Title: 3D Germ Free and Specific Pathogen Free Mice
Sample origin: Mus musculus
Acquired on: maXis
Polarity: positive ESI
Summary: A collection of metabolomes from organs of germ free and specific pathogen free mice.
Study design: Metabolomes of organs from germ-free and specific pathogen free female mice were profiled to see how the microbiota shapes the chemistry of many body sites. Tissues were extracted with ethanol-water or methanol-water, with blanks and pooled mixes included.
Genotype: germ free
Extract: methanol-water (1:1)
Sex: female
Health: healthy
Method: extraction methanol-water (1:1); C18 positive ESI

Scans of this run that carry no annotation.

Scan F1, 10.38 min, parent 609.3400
609.341:100 282.319:7 520.584:5 607.326:5 284.819:4 489.720:4 147.072:4 129.101:4 283.317:3 109.103:3 285.131:3 283.716:3 326.308:3 337.165:3 473.389:3 538.390:3 281.758:3 470.375:3 123.048:3 135.049:3 233.032:3 239.125:3

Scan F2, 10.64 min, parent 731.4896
687.440:100 686.440:77 688.443:44 689.443:7 551.382:6 685.429:6 691.525:5 137.066:5 417.375:5 446.425:5 181.085:4 387.735:4 686.607:4 233.871:4 160.075:4 331.014:4 444.382:4 562.208:4 275.091:4 409.184:4 687.548:4 291.242:4

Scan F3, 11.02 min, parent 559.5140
559.513:100 81.075:21 557.269:19 216.966:19 557.470:18 117.096:16 207.197:16 130.098:15 250.136:15 89.062:14 361.738:14 255.134:13 266.216:13 135.125:13 177.112:13 393.262:13 557.393:13 357.260:13 340.282:12 557.644:12 209.084:12 307.195:12

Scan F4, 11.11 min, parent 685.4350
685.432:100 608.390:20 668.485:15 163.003:14 241.177:14 273.150:14 665.481:14 319.127:13 473.117:13 167.100:13 482.153:13 275.190:12 312.043:12 175.149:12 296.257:11 348.954:11 351.223:11 509.379:11 426.189:11 481.499:11 515.075:11 668.572:11

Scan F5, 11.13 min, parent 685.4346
685.435:100 683.380:16 360.888:10 178.127:10 281.041:10 599.460:10 344.044:9 553.288:9 148.983:9 243.138:9 274.923:9 627.533:8 347.218:8 477.937:8 425.319:8 104.010:8 293.080:8 190.183:8 287.159:8 406.887:8 117.055:7 349.199:7

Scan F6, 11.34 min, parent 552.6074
550.629:100 282.312:42 254.289:25 109.108:20 255.284:17 491.479:17 163.001:16 271.157:16 531.507:15 90.984:15 247.093:15 313.182:15 291.154:14 296.329:13 523.254:13 298.351:13 436.501:13 549.358:13 491.243:13 387.203:12 465.516:12 240.267:12

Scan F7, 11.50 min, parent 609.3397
609.340:100 282.315:12 296.332:7 283.326:6 575.267:6 299.069:6 539.599:6 520.573:6 282.282:6 321.200:6 457.420:5 470.366:5 538.576:5 606.412:5 590.461:5 465.280:5 409.099:5 344.217:5 230.089:5 524.669:5 337.205:4 392.127:4

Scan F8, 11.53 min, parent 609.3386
609.339:100 282.317:14 283.321:12 573.524:7 295.054:7 607.316:6 437.345:6 568.442:6 467.306:6 522.127:6 478.537:6 189.107:6 329.775:6 403.203:6 606.415:6 193.083:5 141.100:5 163.153:5 194.040:5 347.096:5 323.184:5 412.060:5

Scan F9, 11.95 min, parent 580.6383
282.321:100 254.285:71 580.630:57 492.549:30 296.366:20 425.864:20 283.322:20 493.545:19 242.288:19 175.046:19 179.104:18 310.349:18 203.066:18 267.137:18 510.559:17 578.465:17 127.152:17 189.164:17 233.071:17 198.994:17 283.833:17 369.197:17

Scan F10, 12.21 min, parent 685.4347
685.433:100 231.021:19 179.037:18 391.053:17 149.019:16 641.334:15 683.394:15 193.012:15 312.295:15 380.166:15 500.164:14 607.408:14 294.937:14 125.134:14 393.194:14 234.022:13 430.949:13 149.991:13 166.101:13 355.140:13 391.194:13 237.039:12

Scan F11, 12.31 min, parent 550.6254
550.622:100 282.316:21 254.282:19 346.314:12 240.266:10 85.107:10 177.114:10 313.186:10 102.135:9 520.564:9 390.408:9 413.343:9 530.343:9 293.127:9 215.067:9 301.245:9 218.256:9 477.288:9 458.286:9 493.191:9 181.083:9 447.218:8

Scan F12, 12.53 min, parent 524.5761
522.600:100 282.320:43 254.288:36 381.329:29 323.191:20 492.554:19 335.113:17 184.985:17 197.083:17 200.066:17 363.290:16 438.397:16 137.140:16 219.024:16 269.208:16 489.495:15 283.260:15 343.229:15 490.899:15 143.112:14 261.251:14 357.230:14
